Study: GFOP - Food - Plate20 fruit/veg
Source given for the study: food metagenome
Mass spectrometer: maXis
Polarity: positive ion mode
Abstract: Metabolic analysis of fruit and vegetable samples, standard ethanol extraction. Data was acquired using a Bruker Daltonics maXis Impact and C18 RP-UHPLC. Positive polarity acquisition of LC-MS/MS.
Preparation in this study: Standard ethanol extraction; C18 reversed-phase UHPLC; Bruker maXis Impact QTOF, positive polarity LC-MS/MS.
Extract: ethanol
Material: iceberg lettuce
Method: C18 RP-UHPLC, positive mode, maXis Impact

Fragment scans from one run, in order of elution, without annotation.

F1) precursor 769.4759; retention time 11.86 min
(769.4727 | 100)
(599.5068 | 4)
(491.2534 | 16)
(489.2374 | 10)
(487.2170 | 4)
(469.2740 | 10)
(467.2524 | 16)
(327.2271 | 17)
(325.2116 | 15)
(170.9792 | 10)

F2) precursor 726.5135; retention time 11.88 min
(726.5148 | 23)
(724.4957 | 14)
(723.4934 | 26)
(685.4384 | 9)
(600.5075 | 14)
(599.5015 | 44)
(597.4835 | 21)
(577.5185 | 28)
(575.5013 | 9)
(148.9970 | 100)

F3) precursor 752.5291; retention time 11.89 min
(752.5283 | 32)
(750.5110 | 13)
(749.5062 | 32)
(626.5190 | 18)
(625.5166 | 55)
(623.4977 | 18)
(604.5370 | 11)
(603.5374 | 24)
(469.2682 | 16)
(148.9972 | 100)

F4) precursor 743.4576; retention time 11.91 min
(743.4604 | 100)
(622.4971 | 6)
(621.4888 | 20)
(599.5063 | 14)
(487.2200 | 7)
(467.2533 | 6)
(465.2345 | 9)
(301.2143 | 8)
(170.9790 | 7)
(148.9980 | 25)

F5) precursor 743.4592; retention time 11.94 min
(743.4611 | 100)
(621.4841 | 19)
(600.5067 | 5)
(599.5031 | 13)
(487.2224 | 8)
(469.2703 | 8)
(465.2389 | 10)
(301.2122 | 8)
(170.9802 | 8)
(148.9965 | 22)

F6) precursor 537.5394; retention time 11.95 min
(300.3105 | 8)
(299.3039 | 20)
(283.2818 | 16)
(282.2790 | 100)
(281.2940 | 16)

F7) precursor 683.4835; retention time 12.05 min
(617.5057 | 11)
(616.5017 | 33)
(615.4973 | 100)

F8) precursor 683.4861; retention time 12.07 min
(617.5080 | 9)
(616.5001 | 45)
(615.4988 | 100)

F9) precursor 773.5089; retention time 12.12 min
(773.5056 | 100)
(771.4905 | 42)
(770.4813 | 29)
(769.4750 | 5)
(492.2513 | 6)
(491.2535 | 19)
(469.2712 | 14)
(328.2309 | 5)
(327.2271 | 18)
(170.9783 | 9)

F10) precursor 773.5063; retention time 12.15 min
(773.5065 | 100)
(771.4890 | 37)
(770.4802 | 28)
(769.4721 | 6)
(702.6020 | 4)
(491.2522 | 13)
(489.2347 | 4)
(469.2689 | 10)
(327.2248 | 13)
(170.9811 | 7)

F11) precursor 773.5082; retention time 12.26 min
(773.5068 | 100)
(771.4869 | 41)
(770.4802 | 25)
(769.4766 | 7)
(703.6048 | 5)
(702.6030 | 13)
(491.2510 | 10)
(469.2690 | 9)
(327.2275 | 19)
(170.9793 | 6)

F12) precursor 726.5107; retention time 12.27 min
(726.5138 | 23)
(724.8093 | 14)
(724.5020 | 9)
(723.4914 | 21)
(600.5043 | 15)
(599.5006 | 47)
(597.4813 | 18)
(578.5242 | 11)
(577.5187 | 33)
(148.9971 | 100)

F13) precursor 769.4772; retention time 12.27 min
(769.4730 | 100)
(703.6086 | 7)
(702.5987 | 21)
(491.2520 | 22)
(487.2155 | 6)
(469.2684 | 13)
(327.2272 | 13)
(325.2196 | 8)
(323.1976 | 6)
(170.9808 | 14)

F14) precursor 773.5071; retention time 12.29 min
(773.5059 | 100)
(771.4908 | 41)
(770.4785 | 28)
(769.4728 | 5)
(702.5963 | 6)
(603.5352 | 5)
(491.2514 | 12)
(469.2678 | 15)
(328.2315 | 4)
(327.2280 | 12)

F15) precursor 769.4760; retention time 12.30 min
(769.4789 | 100)
(491.2481 | 15)
(489.2284 | 5)
(469.2674 | 14)
(467.2515 | 6)
(465.2397 | 7)
(327.2276 | 16)
(325.2049 | 5)
(323.1995 | 5)
(170.9782 | 6)

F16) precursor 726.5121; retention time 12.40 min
(726.5156 | 21)
(724.4965 | 13)
(723.4940 | 23)
(600.5051 | 16)
(599.4993 | 39)
(598.4861 | 12)
(597.4844 | 16)
(578.5264 | 12)
(577.5184 | 31)
(148.9972 | 100)

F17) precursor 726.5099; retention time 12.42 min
(726.5122 | 23)
(724.4960 | 7)
(723.4890 | 21)
(600.5069 | 10)
(599.5007 | 38)
(597.4871 | 13)
(578.5191 | 6)
(577.5175 | 28)
(575.5040 | 7)
(148.9976 | 100)

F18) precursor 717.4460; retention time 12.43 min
(717.4475 | 22)
(620.4612 | 8)
(619.4728 | 10)
(597.4857 | 8)
(596.4705 | 15)
(595.4690 | 83)
(574.4903 | 22)
(573.4874 | 54)
(465.2361 | 12)
(148.9971 | 100)

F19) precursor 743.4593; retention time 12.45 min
(743.4605 | 100)
(621.4814 | 12)
(618.4590 | 7)
(617.4532 | 10)
(599.5031 | 7)
(487.2205 | 7)
(465.2361 | 14)
(443.2534 | 5)
(301.2139 | 7)
(148.9979 | 28)

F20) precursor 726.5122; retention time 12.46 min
(726.5104 | 22)
(724.4965 | 9)
(723.4910 | 22)
(600.5016 | 22)
(599.4993 | 46)
(597.4848 | 22)
(577.5215 | 24)
(575.5055 | 8)
(469.2662 | 8)
(148.9969 | 100)

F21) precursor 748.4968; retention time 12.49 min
(748.4955 | 41)
(746.4753 | 12)
(745.4695 | 30)
(625.5164 | 30)
(623.4936 | 14)
(621.4817 | 33)
(603.5361 | 20)
(599.5016 | 13)
(469.2691 | 12)
(148.9974 | 100)

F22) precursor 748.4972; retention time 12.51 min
(748.4975 | 40)
(746.4750 | 11)
(745.4716 | 26)
(626.5214 | 9)
(625.5160 | 27)
(623.5022 | 12)
(621.4885 | 31)
(603.5386 | 16)
(469.2703 | 17)
(148.9972 | 100)

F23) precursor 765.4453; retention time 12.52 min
(765.4431 | 100)
(763.4948 | 4)
(595.4727 | 3)
(491.2483 | 3)
(487.2213 | 18)
(466.2461 | 3)
(465.2346 | 11)
(324.1989 | 4)
(323.1953 | 14)
(170.9814 | 3)

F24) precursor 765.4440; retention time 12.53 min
(765.4461 | 100)
(489.2296 | 4)
(488.2257 | 5)
(487.2208 | 11)
(466.2406 | 5)
(465.2401 | 14)
(327.2281 | 3)
(324.2030 | 4)
(323.1926 | 13)
(170.9792 | 7)

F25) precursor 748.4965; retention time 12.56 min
(748.4968 | 40)
(746.4710 | 15)
(745.4731 | 35)
(625.5206 | 32)
(623.5010 | 18)
(621.4863 | 29)
(603.5358 | 16)
(599.5056 | 16)
(469.2694 | 16)
(148.9971 | 100)

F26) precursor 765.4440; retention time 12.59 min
(765.4435 | 100)
(763.4982 | 2)
(595.4706 | 3)
(488.2232 | 3)
(487.2184 | 15)
(466.2458 | 2)
(465.2374 | 13)
(324.1998 | 3)
(323.1956 | 15)
(170.9801 | 5)

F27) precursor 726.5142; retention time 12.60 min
(726.5168 | 26)
(724.4987 | 10)
(723.4902 | 27)
(600.5053 | 23)
(599.5008 | 44)
(598.4838 | 9)
(597.4766 | 10)
(577.5198 | 24)
(469.2700 | 9)
(148.9972 | 100)

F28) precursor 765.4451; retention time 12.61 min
(765.4442 | 100)
(763.4874 | 2)
(595.4723 | 4)
(488.2255 | 5)
(487.2202 | 12)
(466.2414 | 3)
(465.2382 | 11)
(324.2016 | 3)
(323.1964 | 20)
(170.9790 | 5)

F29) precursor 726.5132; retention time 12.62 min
(726.5147 | 23)
(724.4986 | 9)
(723.4881 | 26)
(600.5065 | 14)
(599.5020 | 40)
(597.4863 | 15)
(578.5243 | 9)
(577.5200 | 27)
(469.2701 | 7)
(148.9968 | 100)

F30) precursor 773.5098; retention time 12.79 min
(773.5062 | 100)
(771.4892 | 28)
(770.4852 | 25)
(769.4770 | 9)
(603.5303 | 4)
(491.2501 | 15)
(470.2720 | 4)
(469.2712 | 13)
(327.2274 | 14)
(170.9797 | 6)

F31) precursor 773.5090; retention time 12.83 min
(773.5098 | 100)
(771.4886 | 32)
(770.4785 | 25)
(769.4797 | 6)
(603.5396 | 5)
(492.2657 | 4)
(491.2537 | 10)
(469.2676 | 7)
(327.2283 | 13)
(170.9803 | 5)

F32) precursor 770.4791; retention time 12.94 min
(770.4792 | 100)
(768.4576 | 20)
(767.4482 | 81)
(766.4500 | 24)
(491.2527 | 35)
(469.2692 | 31)
(465.2380 | 16)
(327.2275 | 35)
(323.1989 | 17)
(170.9792 | 16)

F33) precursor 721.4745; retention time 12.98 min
(721.4753 | 55)
(599.5021 | 13)
(597.4813 | 7)
(596.4746 | 24)
(595.4713 | 40)
(577.5165 | 11)
(574.4907 | 9)
(573.4880 | 19)
(465.2393 | 6)
(148.9972 | 100)

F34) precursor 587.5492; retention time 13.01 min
(587.5486 | 100)
(558.0140 | 1)

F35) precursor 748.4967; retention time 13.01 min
(748.4940 | 38)
(746.4793 | 15)
(745.4711 | 37)
(709.3825 | 15)
(625.5206 | 23)
(621.4849 | 21)
(603.5323 | 17)
(599.4993 | 11)
(469.2696 | 14)
(148.9970 | 100)

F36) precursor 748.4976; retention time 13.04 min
(748.4944 | 44)
(746.4733 | 14)
(745.4709 | 37)
(709.3840 | 21)
(625.5172 | 22)
(622.4899 | 13)
(621.4851 | 19)
(603.5323 | 22)
(469.2693 | 15)
(148.9975 | 100)

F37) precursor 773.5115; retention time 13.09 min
(773.5071 | 100)
(771.4925 | 39)
(770.4818 | 27)
(769.4767 | 7)
(492.2527 | 5)
(491.2509 | 11)
(469.2695 | 14)
(327.2295 | 12)
(195.0053 | 5)
(170.9790 | 5)

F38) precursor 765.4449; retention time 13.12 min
(765.4446 | 100)
(763.5037 | 9)
(762.4996 | 12)
(719.4582 | 8)
(638.6127 | 8)
(621.4844 | 14)
(487.2231 | 13)
(465.2374 | 14)
(323.1957 | 13)
(164.0077 | 16)
